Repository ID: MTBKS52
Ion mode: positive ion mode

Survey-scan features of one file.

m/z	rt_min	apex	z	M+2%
590.557	14.88	1.9e1	-	-
518.470	14.88	1.4e1	-	-
553.541	14.88	1.1e1	-	-
245.882	14.89	3.9e1	-	-
618.591	14.89	2.3e1	-	-
636.634	14.89	1.9e1	-	-
609.604	14.89	1.1e1	-	-
514.315	14.89	1.1e1	-	-
270.095	14.90	4.9e1	-	-
634.610	14.90	1.8e1	-	-
523.474	14.90	1.2e1	-	-
100.955	14.90	1.0e1	-	-
137.966	14.90	1.0e1	-	-
594.592	14.91	2.2e1	-	-
158.976	14.91	1.7e1	-	-
101.013	14.91	1.3e1	-	-
712.655	14.91	7.1e0	-	-
314.277	14.92	3.5e1	-	-
138.977	14.92	1.9e1	-	-
526.533	14.92	1.9e1	-	-
572.506	14.92	1.5e1	-	-
286.912	14.93	2.0e1	-	-
640.133	14.93	1.2e1	-	-
674.662	14.93	1.5e1	-	-
113.013	14.94	4.9e1	-	-
480.448	14.94	2.1e1	-	-
110.019	14.94	1.5e1	-	-
102.086	14.94	1.3e1	-	-
182.963	14.95	4.0e1	-	-
101.965	14.96	1.7e1	-	-
424.357	14.96	1.4e1	-	-
401.285	14.96	1.2e1	-	-
532.477	14.97	1.9e1	-	-
581.572	14.97	1.9e1	-	-
450.326	14.97	1.0e1	-	-
508.480	14.98	4.2e1	-	-
102.509	14.98	1.1e1	-	-
183.961	14.98	1.1e1	-	-
467.269	14.98	4.2e1	-	-
138.973	14.98	2.5e1	-	-
622.633	14.98	2.2e1	-	-
552.545	14.98	2.0e1	-	-
125.968	14.98	1.0e1	-	-
520.471	14.99	2.1e1	-	-
660.635	14.99	1.3e1	-	-
551.517	14.99	1.2e1	-	-
698.624	14.99	1.0e1	-	-
438.383	14.99	9.1e0	-	-
599.420	15.00	1.4e1	-	-
548.502	15.01	2.9e1	-	-
146.980	15.01	1.7e1	-	-
509.469	15.01	1.1e1	-	-
314.271	15.02	3.5e1	-	-
496.475	15.02	2.6e1	-	-
510.480	15.02	2.5e1	-	-
156.993	15.02	1.5e1	-	-
182.193	15.02	1.3e1	-	-
486.286	15.02	9.1e0	-	-
182.961	15.03	4.5e1	-	-
606.582	15.03	2.6e1	-	-
100.959	15.03	2.6e1	-	-
622.617	15.03	2.6e1	-	-
662.639	15.03	1.9e1	-	-
633.588	15.03	1.3e1	-	-
337.165	15.04	4.7e1	-	-
449.265	15.04	3.4e1	-	-
498.486	15.04	1.7e1	-	-
483.458	15.04	1.5e1	-	-
468.271	15.04	1.2e1	-	-
688.641	15.04	1.0e1	-	-
186.981	15.04	5.8e1	-	-
245.879	15.04	4.6e1	-	-
552.538	15.04	3.5e1	-	-
580.574	15.04	2.8e1	-	-
484.480	15.04	1.8e1	-	-
539.193	15.05	4.2e1	-	-
608.602	15.05	3.3e1	-	-
540.541	15.05	2.5e1	-	-
282.277	15.05	2.1e1	-	-
182.189	15.05	1.7e1	-	-
101.965	15.05	1.4e1	-	-
644.603	15.05	1.4e1	-	-
604.576	15.06	3.3e1	-	-
550.517	15.06	3.0e1	-	-
616.575	15.06	1.8e1	-	-
636.629	15.07	2.4e1	-	-
547.500	15.08	1.1e1	-	-
625.656	15.08	1.1e1	-	-
314.277	15.09	3.8e1	-	-
508.488	15.09	2.8e1	-	-
576.531	15.09	2.3e1	-	-
632.600	15.09	2.1e1	-	-
468.432	15.09	1.8e1	-	-
136.021	15.09	9.5e0	-	-
522.492	15.09	2.7e1	-	-
506.472	15.09	2.3e1	-	-
523.498	15.09	1.7e1	-	-
507.454	15.09	1.2e1	-	-
560.518	15.10	2.7e1	-	-
574.524	15.10	2.3e1	-	-
111.277	15.10	1.6e1	-	-
676.671	15.10	1.6e1	-	-
495.473	15.10	1.4e1	-	-
124.962	15.10	1.3e1	-	-
147.957	15.10	9.8e0	-	-
467.277	15.11	4.7e1	-	-
142.990	15.11	4.0e1	-	-
101.010	15.11	3.7e1	-	-
117.961	15.11	3.1e1	-	-
646.635	15.11	1.7e1	-	-
595.589	15.11	1.6e1	-	-
641.121	15.11	1.5e1	-	-
137.965	15.11	1.4e1	-	-
546.500	15.12	2.7e1	-	-
449.271	15.12	2.4e1	-	-
687.127	15.12	1.8e1	-	-
182.963	15.13	5.3e1	-	-
114.015	15.13	2.4e1	-	-
610.614	15.13	2.4e1	-	-
622.606	15.13	2.3e1	-	-
241.885	15.13	2.0e1	-	-
549.506	15.13	1.9e1	-	-
538.198	15.13	1.2e1	-	-
144.984	15.14	5.8e1	-	-
554.557	15.14	2.5e1	-	-
313.902	15.14	2.5e1	-	-
499.517	15.14	8.1e0	-	-
126.967	15.14	8.1e0	-	-
223.990	15.15	4.2e1	-	-
485.286	15.15	3.9e1	-	-
490.445	15.15	1.1e1	-	-
101.071	15.15	5.0e1	-	-
564.544	15.15	3.2e1	-	-
548.505	15.15	2.7e1	-	-
103.956	15.15	2.2e1	-	-
286.902	15.15	2.1e1	-	-
125.974	15.15	1.3e1	-	-
201.975	15.15	1.3e1	-	-
640.122	15.15	9.2e0	-	-
580.570	15.16	3.1e1	-	-
658.617	15.16	2.9e1	-	-
576.546	15.16	2.7e1	-	-
634.615	15.16	2.6e1	-	-
113.516	15.16	1.9e1	-	-
525.513	15.16	1.6e1	-	-
687.624	15.16	1.0e1	-	-
508.269	15.17	3.9e1	-	-
618.587	15.17	2.8e1	-	-
562.519	15.17	2.4e1	-	-
532.481	15.17	2.0e1	-	-
511.489	15.17	1.8e1	-	-
521.487	15.17	1.1e1	-	-
467.269	15.18	4.3e1	-	-
138.978	15.18	3.3e1	-	-
146.980	15.18	2.9e1	-	-
494.795	15.18	2.1e1	-	-
241.888	15.18	1.8e1	-	-
639.113	15.18	1.5e1	-	-
631.584	15.18	1.4e1	-	-
679.666	15.18	1.3e1	-	-
247.878	15.18	1.2e1	-	-
448.240	15.18	9.1e0	-	-
284.910	15.19	4.9e1	-	-
566.558	15.19	3.7e1	-	-
630.590	15.19	2.4e1	-	-
110.016	15.19	2.3e1	-	-
646.620	15.19	2.1e1	-	-
494.469	15.19	2.0e1	-	-
113.966	15.19	1.8e1	-	-
558.494	15.19	1.8e1	-	-
101.959	15.19	1.2e1	-	-
245.880	15.20	3.7e1	-	-
496.477	15.20	3.4e1	-	-
142.994	15.20	3.4e1	-	-
534.490	15.20	3.0e1	-	-
338.339	15.20	2.7e1	-	-
641.133	15.20	1.6e1	-	-
718.719	15.20	9.1e0	-	-
524.505	15.20	3.6e1	-	-
594.583	15.20	3.3e1	-	-
606.584	15.20	3.3e1	-	-
632.599	15.20	3.1e1	-	-
505.246	15.20	2.6e1	-	-
101.965	15.20	1.8e1	-	-
182.189	15.20	1.7e1	-	-
102.506	15.20	1.2e1	-	-
145.953	15.21	4.2e1	-	-
508.261	15.21	3.6e1	-	-
596.591	15.21	3.1e1	-	-
648.639	15.21	2.4e1	-	-
313.908	15.21	1.7e1	-	-
523.505	15.21	1.6e1	-	-
470.471	15.21	1.5e1	-	-
652.658	15.21	1.5e1	-	-
383.234	15.21	9.7e0	-	-
622.619	15.22	3.5e1	-	-
512.510	15.22	3.0e1	-	-
582.586	15.22	2.8e1	-	-
508.478	15.22	2.7e1	1	-
537.508	15.22	2.2e1	-	-
